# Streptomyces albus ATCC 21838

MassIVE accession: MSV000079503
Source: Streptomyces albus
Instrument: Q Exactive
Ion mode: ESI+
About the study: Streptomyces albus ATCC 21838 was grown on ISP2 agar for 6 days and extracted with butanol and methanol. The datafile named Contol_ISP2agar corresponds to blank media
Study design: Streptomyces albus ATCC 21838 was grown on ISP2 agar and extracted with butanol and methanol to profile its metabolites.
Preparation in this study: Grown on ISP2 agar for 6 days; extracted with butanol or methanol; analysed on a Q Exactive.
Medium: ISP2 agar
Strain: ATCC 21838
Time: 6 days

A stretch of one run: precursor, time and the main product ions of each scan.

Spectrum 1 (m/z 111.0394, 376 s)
# LOW (≤ 10 %)
87.0045, 93.0704
# MID (10–30 %)
97.0099
# TOP (> 70 %)
88.0047

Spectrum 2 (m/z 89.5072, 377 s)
# TOP (> 70 %)
87.0046

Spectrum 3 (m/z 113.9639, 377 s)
# LOW (≤ 10 %)
83.0861, 91.0578, 96.0810, 97.0651, 108.9584
# MID (10–30 %)
91.0016
# HIGH (30–70 %)
113.9639
# TOP (> 70 %)
90.9482

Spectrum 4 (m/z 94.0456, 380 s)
# LOW (≤ 10 %)
83.0146
# HIGH (30–70 %)
80.0349
# TOP (> 70 %)
82.0143

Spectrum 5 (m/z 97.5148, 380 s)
# TOP (> 70 %)
86.0070

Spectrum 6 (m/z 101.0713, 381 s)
# LOW (≤ 10 %)
84.0893, 99.0061
# MID (10–30 %)
90.0013, 98.0080
# HIGH (30–70 %)
89.0024, 101.0714
# TOP (> 70 %)
83.0497

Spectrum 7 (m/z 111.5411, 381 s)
# LOW (≤ 10 %)
88.9528
# MID (10–30 %)
98.0077
# HIGH (30–70 %)
89.0024, 97.0099
# TOP (> 70 %)
88.0047

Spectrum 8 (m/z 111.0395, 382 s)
# LOW (≤ 10 %)
87.0045, 93.0704
# HIGH (30–70 %)
97.0100
# TOP (> 70 %)
88.0047

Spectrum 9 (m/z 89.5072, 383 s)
# LOW (≤ 10 %)
87.5062
# TOP (> 70 %)
87.0045

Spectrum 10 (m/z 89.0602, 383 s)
# LOW (≤ 10 %)
86.5056
# TOP (> 70 %)
87.0045

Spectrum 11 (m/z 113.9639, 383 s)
# LOW (≤ 10 %)
91.0577, 96.0812, 100.0062, 108.9584
# MID (10–30 %)
91.0014
# HIGH (30–70 %)
113.9639
# TOP (> 70 %)
90.9481

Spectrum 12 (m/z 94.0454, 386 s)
# LOW (≤ 10 %)
91.0014, 94.0416
# MID (10–30 %)
80.0350
# TOP (> 70 %)
82.0143

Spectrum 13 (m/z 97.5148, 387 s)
# LOW (≤ 10 %)
88.9529
# MID (10–30 %)
90.9481
# TOP (> 70 %)
86.0069

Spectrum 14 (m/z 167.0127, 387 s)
# LOW (≤ 10 %)
121.1015, 125.9864, 143.9969, 149.1326
# MID (10–30 %)
102.9705, 149.0234
# TOP (> 70 %)
84.9602

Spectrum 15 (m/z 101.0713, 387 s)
# LOW (≤ 10 %)
84.0895
# MID (10–30 %)
90.0013, 98.0076
# HIGH (30–70 %)
89.0024, 101.0713
# TOP (> 70 %)
83.0496

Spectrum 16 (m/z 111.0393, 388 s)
# LOW (≤ 10 %)
87.0044
# HIGH (30–70 %)
97.0099
# TOP (> 70 %)
88.0047

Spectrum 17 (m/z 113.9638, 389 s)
# LOW (≤ 10 %)
81.9963, 86.0604, 91.0579, 96.0812, 108.9584
# MID (10–30 %)
91.0014
# HIGH (30–70 %)
113.9639
# TOP (> 70 %)
90.9481

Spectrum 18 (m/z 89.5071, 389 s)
# LOW (≤ 10 %)
87.5056
# TOP (> 70 %)
87.0045

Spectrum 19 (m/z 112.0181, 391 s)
# LOW (≤ 10 %)
88.0047, 88.9528
# HIGH (30–70 %)
98.0077
# TOP (> 70 %)
89.0024

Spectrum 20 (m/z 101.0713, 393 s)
# LOW (≤ 10 %)
83.0857, 84.0896, 99.0064
# MID (10–30 %)
90.0011, 98.0076
# HIGH (30–70 %)
89.0026, 101.0714
# TOP (> 70 %)
83.0497

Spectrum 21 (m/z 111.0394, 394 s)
# LOW (≤ 10 %)
83.0860, 87.0045, 106.0157
# HIGH (30–70 %)
97.0099
# TOP (> 70 %)
88.0047

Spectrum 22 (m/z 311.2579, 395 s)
# MID (10–30 %)
107.0861, 109.1014, 123.1170, 135.1168, 149.1327, 209.1172, 237.1115, 237.2212
# HIGH (30–70 %)
81.0704, 83.0861, 95.0860, 97.1015, 121.1011
# TOP (> 70 %)
311.2569

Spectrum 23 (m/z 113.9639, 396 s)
# LOW (≤ 10 %)
91.0577, 97.0648, 108.9586
# MID (10–30 %)
91.0013, 96.0811
# HIGH (30–70 %)
113.9638
# TOP (> 70 %)
90.9481

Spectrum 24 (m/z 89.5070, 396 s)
# LOW (≤ 10 %)
87.5065
# TOP (> 70 %)
87.0045

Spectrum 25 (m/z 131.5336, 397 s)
# LOW (≤ 10 %)
87.0046, 90.9038, 90.9481, 100.0142, 113.9638, 116.9722, 121.9663
# MID (10–30 %)
86.0970, 115.9643
# HIGH (30–70 %)
97.0099
# TOP (> 70 %)
88.0048

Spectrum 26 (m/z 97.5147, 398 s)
# LOW (≤ 10 %)
88.9530
# TOP (> 70 %)
86.0070

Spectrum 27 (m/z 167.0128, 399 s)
# LOW (≤ 10 %)
125.9862
# MID (10–30 %)
102.9707, 149.0231
# TOP (> 70 %)
84.9602

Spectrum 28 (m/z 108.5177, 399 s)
# LOW (≤ 10 %)
80.0580, 88.0046, 88.9525, 93.0585, 95.0122
# MID (10–30 %)
81.0705, 85.0074
# TOP (> 70 %)
86.0069

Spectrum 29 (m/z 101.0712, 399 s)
# LOW (≤ 10 %)
84.0894, 99.0061
# MID (10–30 %)
90.0011, 98.0076
# HIGH (30–70 %)
89.0024, 101.0714
# TOP (> 70 %)
83.0497

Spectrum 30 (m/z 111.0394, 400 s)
# LOW (≤ 10 %)
87.0046
# MID (10–30 %)
97.0099
# TOP (> 70 %)
88.0047

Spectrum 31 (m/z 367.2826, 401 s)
# HIGH (30–70 %)
367.2822
# TOP (> 70 %)
172.0755, 173.0790

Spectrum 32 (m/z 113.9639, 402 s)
# LOW (≤ 10 %)
91.0579, 96.0812, 100.0061, 108.9587
# MID (10–30 %)
91.0013
# HIGH (30–70 %)
113.9639
# TOP (> 70 %)
90.9481

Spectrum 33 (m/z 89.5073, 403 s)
# TOP (> 70 %)
87.0046

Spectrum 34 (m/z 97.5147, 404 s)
# LOW (≤ 10 %)
88.9527, 90.9482, 95.0122
# TOP (> 70 %)
86.0069

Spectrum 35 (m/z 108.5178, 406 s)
# LOW (≤ 10 %)
80.0502, 88.9526, 95.0122
# MID (10–30 %)
81.0703, 85.0074
# TOP (> 70 %)
86.0069

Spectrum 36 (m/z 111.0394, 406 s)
# LOW (≤ 10 %)
87.0045
# MID (10–30 %)
97.0099
# TOP (> 70 %)
88.0047

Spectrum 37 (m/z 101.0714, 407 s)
# LOW (≤ 10 %)
84.0893
# MID (10–30 %)
90.0012
# HIGH (30–70 %)
98.0077
# TOP (> 70 %)
83.0497, 89.0025, 101.0714

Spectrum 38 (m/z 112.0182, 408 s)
# LOW (≤ 10 %)
88.0047, 88.9530
# HIGH (30–70 %)
98.0076
# TOP (> 70 %)
89.0025

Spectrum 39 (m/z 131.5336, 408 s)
# LOW (≤ 10 %)
87.0046, 90.9036, 113.9639, 116.9723
# MID (10–30 %)
86.0970, 115.9642, 121.9662
# HIGH (30–70 %)
97.0099
# TOP (> 70 %)
88.0047

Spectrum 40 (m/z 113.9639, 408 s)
# LOW (≤ 10 %)
81.9964, 97.0653, 100.0060, 108.9586
# MID (10–30 %)
91.0013, 96.0812
# HIGH (30–70 %)
113.9638
# TOP (> 70 %)
90.9481

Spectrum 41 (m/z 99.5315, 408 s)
# LOW (≤ 10 %)
83.0859, 84.9462
# MID (10–30 %)
81.0705
# HIGH (30–70 %)
97.0099
# TOP (> 70 %)
88.0047

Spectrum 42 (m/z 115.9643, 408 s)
# LOW (≤ 10 %)
92.9994, 98.0696, 99.0419
# MID (10–30 %)
88.0763
# HIGH (30–70 %)
92.9484, 93.0371
# TOP (> 70 %)
115.9643

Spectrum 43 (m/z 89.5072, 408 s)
# LOW (≤ 10 %)
87.5060
# TOP (> 70 %)
87.0045

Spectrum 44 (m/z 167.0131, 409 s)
# LOW (≤ 10 %)
95.0496, 107.0857, 125.0900, 125.9863
# MID (10–30 %)
102.9707, 149.0233
# TOP (> 70 %)
84.9602

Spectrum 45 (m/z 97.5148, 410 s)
# MID (10–30 %)
88.9529
# TOP (> 70 %)
86.0069

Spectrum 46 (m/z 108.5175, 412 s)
# LOW (≤ 10 %)
80.0580, 88.0052, 106.9630
# MID (10–30 %)
85.0073
# HIGH (30–70 %)
81.0704
# TOP (> 70 %)
86.0068

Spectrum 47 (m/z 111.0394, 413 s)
# LOW (≤ 10 %)
87.0045
# MID (10–30 %)
97.0099
# TOP (> 70 %)
88.0047

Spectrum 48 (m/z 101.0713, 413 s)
# LOW (≤ 10 %)
99.0062
# MID (10–30 %)
84.0895, 90.0014, 98.0078
# HIGH (30–70 %)
89.0024
# TOP (> 70 %)
83.0496, 101.0713

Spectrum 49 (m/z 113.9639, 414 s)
# LOW (≤ 10 %)
97.0653, 100.0065, 108.9586
# MID (10–30 %)
91.0014, 96.0812
# HIGH (30–70 %)
113.9639
# TOP (> 70 %)
90.9481

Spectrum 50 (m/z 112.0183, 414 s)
# LOW (≤ 10 %)
88.0047, 97.0098
# MID (10–30 %)
98.0076
# TOP (> 70 %)
89.0024

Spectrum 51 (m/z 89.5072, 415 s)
# LOW (≤ 10 %)
87.5062
# TOP (> 70 %)
87.0045

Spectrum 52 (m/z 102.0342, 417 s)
# LOW (≤ 10 %)
84.0529
# MID (10–30 %)
99.0063
# HIGH (30–70 %)
90.0011
# TOP (> 70 %)
88.0237

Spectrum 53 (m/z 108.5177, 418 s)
# LOW (≤ 10 %)
88.0047, 88.9530, 93.0582
# MID (10–30 %)
81.0705, 85.0072
# TOP (> 70 %)
86.0070

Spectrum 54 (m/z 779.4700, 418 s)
# LOW (≤ 10 %)
369.2007, 497.3235, 515.3340, 761.4526, 779.4691
# HIGH (30–70 %)
415.2451
# TOP (> 70 %)
287.1226, 387.2115

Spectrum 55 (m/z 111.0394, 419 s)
# LOW (≤ 10 %)
87.0045
# MID (10–30 %)
97.0099
# TOP (> 70 %)
88.0047

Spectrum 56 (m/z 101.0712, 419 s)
# LOW (≤ 10 %)
84.0896, 93.8873, 99.0066
# MID (10–30 %)
90.0011, 98.0078
# TOP (> 70 %)
83.0496, 89.0025, 101.0714

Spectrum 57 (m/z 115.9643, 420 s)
# LOW (≤ 10 %)
98.0684
# MID (10–30 %)
88.0761, 92.9996
# HIGH (30–70 %)
93.0370
# TOP (> 70 %)
92.9486, 115.9642

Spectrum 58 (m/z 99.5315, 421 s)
# LOW (≤ 10 %)
81.0704, 83.0862, 84.9463
# HIGH (30–70 %)
97.0099
# TOP (> 70 %)
88.0047

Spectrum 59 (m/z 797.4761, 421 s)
# LOW (≤ 10 %)
513.2795, 533.3415, 555.3275, 797.4713
# MID (10–30 %)
455.2412, 779.4756
# HIGH (30–70 %)
287.1225, 433.2552
# TOP (> 70 %)
387.2113

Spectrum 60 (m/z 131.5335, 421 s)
# LOW (≤ 10 %)
87.0045, 90.9036, 100.0141, 113.9639, 116.9722, 121.9663
# MID (10–30 %)
86.0969, 115.9642
# HIGH (30–70 %)
97.0099
# TOP (> 70 %)
88.0047
